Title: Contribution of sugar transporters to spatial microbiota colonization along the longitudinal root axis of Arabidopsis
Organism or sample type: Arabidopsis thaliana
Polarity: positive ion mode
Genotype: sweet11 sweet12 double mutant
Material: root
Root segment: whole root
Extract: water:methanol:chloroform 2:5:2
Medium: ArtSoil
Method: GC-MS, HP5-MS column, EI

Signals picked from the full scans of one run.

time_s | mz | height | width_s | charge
307 | 176.1 | 1.3e5 | 1 | 1
307 | 146.1 | 8.2e4 | 1 | -
307 | 86.0 | 1.8e4 | 2 | -
307 | 191.1 | 1.5e4 | 1 | -
308 | 94.5 | 3.6e4 | 1 | -
308 | 81.0 | 1.7e4 | 1 | 1
308 | 151.0 | 6.7e5 | 1 | 1
308 | 147.1 | 3.8e5 | 2 | 1
308 | 258.0 | 1.6e5 | 1 | 1
308 | 204.1 | 1.4e5 | 1 | 1
308 | 131.0 | 1.1e5 | 1 | 1
308 | 110.0 | 9.4e4 | 1 | 1
308 | 66.0 | 7.4e4 | 1 | -
308 | 192.0 | 5.0e4 | 1 | 1
308 | 135.0 | 4.8e4 | 2 | -
308 | 166.0 | 4.0e4 | 1 | 1
308 | 162.0 | 4.0e4 | 1 | -
308 | 138.0 | 3.8e4 | 1 | -
308 | 137.0 | 3.5e4 | 1 | -
308 | 208.1 | 2.7e4 | 1 | 1
308 | 155.0 | 2.6e4 | 1 | 1
308 | 88.0 | 2.2e4 | 1 | -
308 | 171.1 | 4.9e5 | 1 | 1
308 | 186.1 | 3.2e4 | 1 | 1
308 | 64.0 | 1.7e4 | 1 | -
319 | 184.0 | 5.4e5 | 1 | 1
319 | 77.0 | 4.0e5 | 1 | 1
319 | 134.0 | 3.9e5 | 1 | 1
319 | 214.0 | 2.9e5 | 1 | 1
319 | 229.1 | 1.2e5 | 1 | 1
319 | 103.1 | 8.9e4 | 1 | 1
319 | 143.0 | 6.8e4 | 1 | 1
319 | 140.0 | 4.9e4 | 1 | 1
319 | 120.0 | 3.7e4 | 1 | 1
319 | 118.0 | 2.5e4 | 1 | -
319 | 91.0 | 2.0e4 | 1 | -
319 | 90.0 | 1.7e4 | 1 | -
319 | 63.0 | 1.6e4 | 2 | -
321 | 88.1 | 2.8e4 | 1 | -
321 | 80.0 | 2.4e4 | 1 | -
